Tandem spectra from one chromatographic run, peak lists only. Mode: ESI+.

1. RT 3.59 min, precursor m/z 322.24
189.88 462
260.88 999
261.87 268
278.80 368
290.99 293
291.90 338
292.99 214
299.99 170
300.96 235
303.06 385
304.03 314
304.99 333
306.15 172
313.24 197

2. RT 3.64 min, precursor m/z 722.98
602.12 249
631.67 327
633.31 242
640.50 237
661.51 372
662.17 640
663.11 353
678.13 234
679.07 335
691.42 374
692.20 544
703.73 999
704.32 320
705.08 739

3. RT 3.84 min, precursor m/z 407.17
244.89 164
286.93 304
328.92 207
346.04 100
346.95 999
347.91 101
364.79 162
376.03 159
376.90 263
377.65 111
388.00 160
389.00 456
390.02 158
397.88 144

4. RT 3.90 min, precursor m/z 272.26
181.95 128
190.95 582
199.76 78
211.96 56
226.95 114
241.93 432
242.75 89
249.82 63
250.80 78
253.03 89
254.02 305
254.92 156
262.98 999
263.58 163

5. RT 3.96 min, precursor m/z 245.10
142.87 94
154.84 156
183.94 86
184.86 338
202.81 90
208.89 87
214.80 151
215.84 104
223.75 178
225.95 293
226.94 999
227.97 130
234.93 83
236.19 86

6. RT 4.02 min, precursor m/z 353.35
263.03 233
272.00 999
272.63 133
293.16 207
310.01 137
310.97 149
322.01 117
322.58 129
323.17 169
334.05 211
335.04 266
336.04 229
337.11 211
344.06 300

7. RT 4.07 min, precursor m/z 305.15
173.92 999
189.88 292
244.98 575
245.94 132
273.99 306
274.86 226
275.87 163
282.91 217
286.02 170
287.00 288
288.00 198
289.18 179
295.00 162
295.78 132

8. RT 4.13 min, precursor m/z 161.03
98.84 178
99.78 127
115.92 117
118.97 128
129.82 245
130.81 205
131.79 193
132.86 529
133.93 122
139.78 178
141.87 245
142.84 999
143.86 240
151.82 333

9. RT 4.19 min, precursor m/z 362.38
272.02 292
281.04 999
301.94 78
302.98 86
319.03 74
331.27 209
332.03 222
333.03 96
340.33 125
343.07 175
344.05 256
345.03 170
352.96 541
353.95 129

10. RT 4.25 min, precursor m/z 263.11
181.91 999
190.83 264
204.86 221
220.93 153
226.97 161
231.99 237
232.86 331
235.02 179
240.81 210
241.65 196
243.96 305
244.92 510
253.01 152
253.92 927

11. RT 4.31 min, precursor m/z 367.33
202.94 510
203.95 520
305.10 210
306.04 966
307.06 399
323.98 157
336.04 514
336.87 220
338.00 136
345.30 149
348.04 999
349.05 442
350.08 163
357.06 142

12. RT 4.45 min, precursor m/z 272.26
181.93 118
190.94 645
191.60 65
199.82 82
212.86 89
226.97 105
241.94 418
242.79 112
250.75 86
253.02 80
253.99 293
254.89 208
262.99 999
263.67 226

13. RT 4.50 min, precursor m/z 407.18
244.91 167
286.90 331
328.92 269
346.96 999
347.92 105
362.90 92
364.79 157
376.00 95
376.94 250
377.76 183
388.04 172
389.02 490
390.01 175
398.81 95

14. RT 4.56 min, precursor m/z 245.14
142.89 87
154.83 123
184.85 288
202.84 72
209.01 65
214.00 76
214.93 133
215.87 100
216.98 64
223.77 190
225.94 197
226.93 999
227.94 106
235.75 138

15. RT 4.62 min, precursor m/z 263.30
181.91 999
182.56 151
190.70 266
202.87 195
204.85 286
220.92 146
232.77 393
235.00 171
241.93 154
244.93 652
245.93 199
247.10 194
253.99 891
254.82 340

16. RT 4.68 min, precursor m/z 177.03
59.77 96
60.84 34
116.87 96
117.92 36
118.89 33
120.79 71
130.93 62
143.85 46
148.81 999
149.87 35
157.96 334
158.89 728
159.84 145
167.64 42

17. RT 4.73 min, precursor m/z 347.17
184.89 647
265.04 414
285.98 278
286.97 452
304.00 362
315.99 558
316.86 612
324.47 322
325.39 343
328.02 751
329.01 999
330.09 390
337.10 500
337.94 503

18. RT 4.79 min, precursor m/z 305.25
173.90 837
189.90 232
244.90 999
245.98 166
261.02 123
274.00 260
274.96 274
282.92 208
285.99 135
287.00 355
288.00 183
289.09 142
295.00 111
295.84 160

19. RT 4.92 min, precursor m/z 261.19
131.91 316
200.84 632
202.87 836
216.97 149
218.84 178
224.85 134
230.84 470
232.99 187
239.67 345
242.03 193
242.91 999
243.93 260
251.81 225
252.56 106

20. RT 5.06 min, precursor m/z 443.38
272.02 284
353.04 376
362.05 999
362.81 263
382.00 186
382.99 244
399.16 266
412.05 205
413.05 425
414.01 220
423.94 224
425.01 280
426.04 174
434.27 397

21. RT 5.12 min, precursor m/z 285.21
151.91 999
224.90 494
238.98 157
242.93 211
253.99 446
254.81 362
256.99 162
262.86 174
263.81 174
266.00 270
266.96 590
268.08 585
268.90 982
274.95 216

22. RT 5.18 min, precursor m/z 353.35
262.99 223
272.00 999
293.06 230
310.93 122
322.02 165
322.57 198
323.09 158
331.14 153
334.02 186
335.03 268
336.05 198
337.13 187
343.37 199
344.18 350

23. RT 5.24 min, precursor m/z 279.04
176.79 413
200.86 351
202.95 169
218.85 999
221.00 170
236.85 222
248.85 390
251.04 167
257.81 193
259.99 298
260.92 859
262.00 203
268.96 229
269.83 227

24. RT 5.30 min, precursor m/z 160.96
98.85 169
99.77 108
115.93 136
129.83 217
130.80 231
131.79 181
132.86 559
138.76 127
139.73 161
141.83 309
142.83 999
143.97 155
145.88 113
151.82 362

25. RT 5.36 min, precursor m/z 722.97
632.17 322
633.07 344
661.59 644
662.14 284
662.93 860
677.99 363
678.99 270
686.02 265
691.41 363
692.09 469
692.81 574
703.60 999
704.37 636
705.17 681

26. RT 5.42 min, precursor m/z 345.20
263.00 999
263.79 318
264.60 280
284.94 270
313.98 306
314.87 254
315.80 358
322.87 231
326.01 443
327.05 750
328.02 382
334.98 224
335.60 254
336.42 278

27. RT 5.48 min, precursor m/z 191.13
145.87 217
148.93 162
151.87 215
154.84 216
159.80 232
160.82 715
161.78 251
162.86 281
163.98 158
169.71 169
171.91 155
172.83 767
173.87 267
181.86 999

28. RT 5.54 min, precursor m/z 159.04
97.78 41
98.76 999
111.86 63
112.88 44
113.84 57
114.88 168
115.79 36
116.79 36
129.86 69
130.84 105
131.90 89
139.85 87
140.82 216
141.87 50

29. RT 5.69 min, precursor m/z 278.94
176.84 368
200.93 254
217.92 158
218.83 999
235.00 166
236.94 260
248.82 312
250.99 188
257.54 197
259.96 340
260.91 938
263.12 168
268.95 196
269.77 231

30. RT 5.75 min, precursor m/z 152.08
108.96 102
109.85 117
110.88 109
119.74 999
120.72 121
122.82 190
123.83 115
124.86 149
129.79 121
132.81 178
133.80 251
134.83 764
135.79 215
142.78 154

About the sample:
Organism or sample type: Verrucosispora sp. MS100141
Mass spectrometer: LTQ FT
Preparation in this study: Microbial colonies sampled directly with a Prosolia flow-probe liquid microjunction surface sampling; MS1 acquisition on LTQ FT.
Method: flow-probe liquid microjunction sampling, LTQ FT, MS1
Material: microbial culture
Study: 40 Microbial Strains Worldwide Real-Time Metabolomics Using Flow-Probe Raw Thermo Files
